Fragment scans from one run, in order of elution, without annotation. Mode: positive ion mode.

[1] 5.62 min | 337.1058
SMALL (below 5%): 150.068,155.968,200.084,205.951,217.068,218.197,243.051,310.372,316.985,317.174,317.277,323.013,329.380,331.097
MEDIUM (5-20%): 316.124,322.321,335.186,335.223,335.333
LARGE (above 20% of base peak): 337.106

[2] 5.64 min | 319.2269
SMALL (below 5%): 217.088,238.106,284.240
MEDIUM (5-20%): 122.061,141.070,148.925,179.141,193.122,195.113,195.979,207.089,219.049,222.935,290.169,298.156,301.214,302.251,317.143,317.210
LARGE (above 20% of base peak): 319.224

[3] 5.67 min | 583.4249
SMALL (below 5%): 149.020,186.929,190.093,190.997,213.019,229.072,232.118,241.121,287.149,294.172,303.136,329.134,333.194,338.018,345.196,346.113,362.950,373.920,404.207,419.242,423.781,452.174,491.268,579.729
MEDIUM (5-20%): 293.181,312.196,330.201,348.198,351.215,433.146,555.935,564.351
LARGE (above 20% of base peak): 311.193,329.203,347.207,583.427

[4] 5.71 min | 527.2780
MEDIUM (5-20%): 84.083,88.038,124.936,144.937,157.064,160.947,166.084,180.096,237.912,332.226,341.309,341.341,342.317,342.927,352.926,358.116,365.089,365.229,374.456,398.346,403.182,419.189,421.285,432.021,444.962,445.189,448.247,473.131,478.224,479.221,486.053,488.253,524.447,525.066
LARGE (above 20% of base peak): 142.938,527.278

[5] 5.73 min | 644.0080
MEDIUM (5-20%): 102.066,136.919,172.942,208.028,214.987,222.893,248.018,282.150,303.175,309.052,401.177,515.252,522.263,540.258,547.073,557.762,558.283,559.283,575.329,575.512,577.284,580.297,581.284,594.305,599.327,616.331,621.314,639.352
LARGE (above 20% of base peak): 154.934,190.952,213.969,521.263,539.272,557.288,593.305,598.310

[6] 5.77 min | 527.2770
MEDIUM (5-20%): 85.027,88.041,95.086,123.072,144.937,155.010,160.951,165.092,173.127,187.146,197.127,256.035,261.095,276.979,278.011,314.876,331.214,338.109,342.225,342.275,356.306,409.970,421.265,430.995,436.933,472.518,481.306,506.344,523.116,524.206,524.359,525.277,525.361,527.271
LARGE (above 20% of base peak): 142.937,341.304

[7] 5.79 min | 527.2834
MEDIUM (5-20%): 93.071,101.003,126.055,144.936,151.975,156.091,157.106,160.955,161.948,173.016,183.144,191.021,216.900,233.204,250.953,270.157,283.242,301.125,306.843,308.934,318.009,328.267,337.142,341.238,343.308,354.129,390.241,405.112,454.991,460.084,508.302,513.189,525.391,527.290
LARGE (above 20% of base peak): 142.939,341.309

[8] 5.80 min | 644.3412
MEDIUM (5-20%): 136.919,152.073,198.968,383.030,522.269,539.754,543.290,557.207,559.283,575.291,580.220,581.298,585.037,589.246,593.263,593.309,599.240,600.275,616.258,617.316,621.284,621.321,623.362,624.368
LARGE (above 20% of base peak): 154.933,172.944,190.956,213.970,317.058,539.270,540.281,557.284,558.283,580.299,598.312,616.324

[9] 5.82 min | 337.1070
SMALL (below 5%): 176.980,187.111,201.067,207.140,221.091,236.950,248.973,262.956,303.248,315.077,323.066,333.230
MEDIUM (5-20%): 169.098,240.965,270.965
LARGE (above 20% of base peak): 337.107

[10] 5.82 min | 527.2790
SMALL (below 5%): 98.985,126.025,143.937,190.088,213.127,251.131,317.151,329.900,342.082,378.342,389.161,409.105,414.994,419.258,419.480,437.207,439.988,480.657,525.270
MEDIUM (5-20%): 88.042,111.117,141.074,160.944,166.089,180.099,329.222,339.283,341.310,354.309,367.342,421.270,465.442,474.575,499.117,509.385
LARGE (above 20% of base peak): 142.939

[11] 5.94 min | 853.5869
SMALL (below 5%): 92.065,136.919,140.061,180.937,184.070,254.190,259.171,327.202,330.216,355.231,359.899,366.136,377.199,391.260,396.238,407.143,433.225,445.478,454.298,456.971,472.075,473.213,485.195,503.002,512.182,527.676,551.264,585.323,624.767,640.743,687.203,697.925,756.519,813.010
MEDIUM (5-20%): 421.229
LARGE (above 20% of base peak): 853.591

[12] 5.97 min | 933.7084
SMALL (below 5%): 339.197,341.196,343.224,357.223,369.192,631.422,632.430
MEDIUM (5-20%): 243.092,261.102,319.194,338.215,356.220,373.223,637.459
LARGE (above 20% of base peak): 337.208,355.217,635.456,636.461

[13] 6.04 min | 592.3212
SMALL (below 5%): 120.079,180.964,181.074,181.109,214.145,227.127,228.128,239.122,241.135,242.150,243.152,289.155,300.113,300.132,301.114,302.120,393.202,465.219,505.074,517.069,589.305
MEDIUM (5-20%): 124.076,273.158,299.138,304.170,343.162,344.167,466.236,467.240
LARGE (above 20% of base peak): 180.103,301.157,302.159,303.171

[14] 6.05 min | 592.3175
SMALL (below 5%): 121.091,180.076,181.100,199.125,227.120,243.148,274.163,523.116
MEDIUM (5-20%): 273.159,299.139,304.174,343.169,466.235,467.242
LARGE (above 20% of base peak): 180.103,301.156,302.160,303.170

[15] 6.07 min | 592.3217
SMALL (below 5%): 211.086,241.134,299.067,301.038,337.111,348.215,467.238,479.971,589.306
MEDIUM (5-20%): 181.106,273.160,299.137,304.173,343.163,466.234,592.317
LARGE (above 20% of base peak): 180.103,301.155,302.159,303.172

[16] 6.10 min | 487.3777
SMALL (below 5%): 137.004,140.958,214.930,219.080,263.068,314.280,343.160,385.200,390.187,403.000,422.229,428.359,485.279
MEDIUM (5-20%): 104.109,146.065,162.107,163.152,167.006,195.131,198.134,213.062,215.011,236.173,261.119,312.226,341.134,359.118,368.132,381.687,382.365,413.836,442.113,460.105,469.375,485.366
LARGE (above 20% of base peak): 487.376

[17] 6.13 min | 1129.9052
SMALL (below 5%): 135.117,149.132,163.148,169.124,177.165,181.123,191.180,203.179,209.155,223.171,235.170,245.225,249.186,263.202,277.217,342.289,361.301,736.600,755.609
MEDIUM (5-20%): 195.138,323.275,341.285,735.596,754.609
LARGE (above 20% of base peak): 359.296,360.300,753.607

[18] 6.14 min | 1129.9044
SMALL (below 5%): 135.117,149.134,163.148,169.123,177.165,181.124,191.180,195.139,209.154,217.196,223.169,231.213,235.170,245.229,249.186,263.201,277.218,342.289,361.304,736.599,755.614
MEDIUM (5-20%): 323.276,341.285,735.594,754.609
LARGE (above 20% of base peak): 359.296,360.299,753.605

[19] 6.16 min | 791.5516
SMALL (below 5%): 184.022,256.268,274.150,282.322,360.296,411.283,415.158,415.207,416.759,421.238,432.278,433.518,438.313,566.249,607.893,629.811,736.547,759.487,764.505,773.144
MEDIUM (5-20%): 184.074,397.245,398.246,399.300,416.235,416.263,417.260,433.212,435.262,452.279,453.286
LARGE (above 20% of base peak): 415.254,433.269,434.267,451.274,791.549

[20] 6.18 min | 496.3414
MEDIUM (5-20%): 85.099,89.105,119.070,124.988,135.120,147.115,151.016,185.076,186.077,190.083,251.181,276.144,289.243,313.275,314.275,316.154,321.676,335.170,363.222,402.926,405.146,415.239,433.272,434.260,437.205,444.123,452.272,455.271,461.315,471.113,482.567,494.279,494.350
LARGE (above 20% of base peak): 104.105,184.074,451.275

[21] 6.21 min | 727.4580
MEDIUM (5-20%): 180.931,186.064,239.972,242.899,295.117,305.861,314.242,327.089,334.702,352.684,362.077,411.116,413.259,445.179,494.756,517.049,520.823,543.375,546.285,555.821,562.028,568.001,591.735,615.168,622.768,633.149,646.834,658.945,668.314,671.134,679.255,681.988,700.639,701.329,723.381
LARGE (above 20% of base peak): 727.461

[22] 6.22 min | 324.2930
SMALL (below 5%): 79.051,82.063,85.103,91.040,109.071,122.095,124.989,129.070,137.132,146.843,151.138,186.150,207.100,210.121,219.193,228.967,235.247,237.120,248.024,265.192,265.226,282.285,283.258,285.084,296.101,303.679,306.234,307.285,307.323,318.132
MEDIUM (5-20%): 247.258,252.268,265.271
LARGE (above 20% of base peak): 264.269,306.278,324.293

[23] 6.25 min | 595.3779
SMALL (below 5%): 122.057,153.093,168.799,180.081,186.084,199.095,210.121,229.131,240.240,241.129,243.121,244.128,273.165,274.090,279.006,291.984,303.176,304.172,319.032,343.173,344.073,375.210,409.100,467.238,474.184,493.522,550.490,551.232,591.353,593.375
MEDIUM (5-20%): 301.156,302.155,344.167,509.278,593.324
LARGE (above 20% of base peak): 595.383

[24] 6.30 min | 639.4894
SMALL (below 5%): 322.217,337.110,341.219,343.221,359.238
MEDIUM (5-20%): 321.211,340.223,358.234,376.244
LARGE (above 20% of base peak): 339.222,357.232,375.244,639.488

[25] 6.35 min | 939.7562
SMALL (below 5%): 376.246
MEDIUM (5-20%): 321.211,340.225,345.239,358.235,375.243,641.494
LARGE (above 20% of base peak): 339.222,357.233,639.489,640.492

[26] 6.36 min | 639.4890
SMALL (below 5%): 341.221,357.185,359.242,375.170
MEDIUM (5-20%): 321.210,340.229,358.235,376.246
LARGE (above 20% of base peak): 339.222,357.232,375.244,639.489

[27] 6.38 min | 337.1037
SMALL (below 5%): 134.993,166.078,196.839,199.060,245.159,250.259,255.133,258.026,283.097,288.346,290.907,291.225,292.211,293.201,296.011,307.178,319.314,320.316,329.120,332.986,335.217,335.252
LARGE (above 20% of base peak): 337.105

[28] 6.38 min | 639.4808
SMALL (below 5%): 84.920,323.258,337.083,337.206,361.224,373.235,375.200,377.260,429.482,597.475,637.341
MEDIUM (5-20%): 321.212,322.219,340.226,341.220,358.236,376.248
LARGE (above 20% of base peak): 339.221,357.234,375.242,639.489

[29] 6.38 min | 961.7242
MEDIUM (5-20%): 180.102,212.028,217.089,313.262,322.220,323.260,325.014,363.209,367.205,375.226,381.219,399.789,429.361,441.243,456.779,461.811,469.678,476.230,495.295,503.296,531.128,579.634,623.494,635.287,643.466,657.289,659.940,660.343,661.232,663.469,668.503,812.804,949.675
LARGE (above 20% of base peak): 345.237,661.472,662.484

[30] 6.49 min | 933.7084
SMALL (below 5%): 344.227,641.474
MEDIUM (5-20%): 337.206,356.220,374.231,637.464
LARGE (above 20% of base peak): 343.223,355.216,373.228,635.457,636.462

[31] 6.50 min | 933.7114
SMALL (below 5%): 338.211,635.352,638.465,639.457,641.471
MEDIUM (5-20%): 337.207,356.221,374.231,637.465
LARGE (above 20% of base peak): 343.223,355.218,373.227,635.457,636.461

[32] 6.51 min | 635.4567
SMALL (below 5%): 116.917,174.032,235.123,269.106,269.904,299.199,303.043,322.230,323.240,337.045,338.062,338.108,339.179,341.353,373.028,375.253,463.533,467.762,550.335,558.998,581.363,601.417,612.586,613.310,615.367
MEDIUM (5-20%): 338.213,343.226,357.226,374.229
LARGE (above 20% of base peak): 321.242,337.106,337.207,355.217,356.220,373.229,635.456

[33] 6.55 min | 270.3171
SMALL (below 5%): 135.001,211.090,215.180,235.086,248.088
MEDIUM (5-20%): 85.100,195.113,209.160,264.064,268.127
LARGE (above 20% of base peak): 270.318

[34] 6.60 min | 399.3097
SMALL (below 5%): 115.965,130.052,133.064,155.115,157.019,159.114,189.018,189.170,238.116,245.932,249.050,280.832,282.278,299.197,309.241,310.284,318.200,324.993,335.997,340.229,343.227,347.990,355.218,358.129,359.214,368.133,374.232,375.260,376.927,378.007,380.271,382.021,397.340
MEDIUM (5-20%): 184.071,317.200
LARGE (above 20% of base peak): 399.309

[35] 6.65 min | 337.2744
SMALL (below 5%): 107.079,133.044,133.099,146.039,171.140,175.145,199.065,207.173,220.218,245.232,283.179,297.261,335.176,335.272,335.702
MEDIUM (5-20%): 93.074,119.048,149.133,154.086,167.087,189.168,279.275
LARGE (above 20% of base peak): 337.277

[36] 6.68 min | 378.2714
MEDIUM (5-20%): 95.059,95.086,149.070,149.125,151.119,164.126,183.212,206.939,227.115,234.110,243.054,254.917,289.214,336.108,336.983,359.071,361.327,370.019
LARGE (above 20% of base peak): 149.106,198.027,205.173,218.082,311.697,359.351,373.217,376.336,378.268

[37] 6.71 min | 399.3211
LARGE (above 20% of base peak): 104.105,116.979,133.976,134.045,134.984,136.100,154.010,154.978,169.089,189.132,199.068,205.153,206.109,208.141,227.928,280.893,284.119,289.195,295.200,300.197,317.199,328.184,336.901,339.158,339.215,339.258,342.208,344.163,346.117,354.919,357.211,359.222,397.320,397.344

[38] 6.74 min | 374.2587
SMALL (below 5%): 81.059,95.046,120.067,137.029,137.133,165.024,172.955,209.025,215.131,226.949,233.108,263.247,276.983,319.161,319.304,337.283,339.255,340.005,359.309
MEDIUM (5-20%): 95.085,97.065,109.105,131.004,133.101,149.010,149.104,167.022,197.124,206.127,264.243,338.211,357.268,359.341,372.357
LARGE (above 20% of base peak): 337.206,374.259

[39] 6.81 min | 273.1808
SMALL (below 5%): 120.084,125.091,162.053,193.162,212.209,213.217,219.138,230.225,231.219,235.205,248.084,252.040
MEDIUM (5-20%): 95.089,106.090,249.237,271.312
LARGE (above 20% of base peak): 273.180

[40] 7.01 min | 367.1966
MEDIUM (5-20%): 79.053,86.099,87.036,109.894,137.033,138.047,145.019,179.061,184.039,189.027,203.176,205.194,241.159,249.112,267.092,277.107,277.298,290.113,291.283,304.927,311.178,313.181,319.161,323.152,333.291,349.205,365.115,365.306,365.356
LARGE (above 20% of base peak): 367.198

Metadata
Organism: Homo sapiens
Mass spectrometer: impact
Method: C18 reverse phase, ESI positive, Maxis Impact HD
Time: day 6
Clinical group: healthy
Extract: ethanol-water (9:1)
Material: feces
Data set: Malawi Legume Study
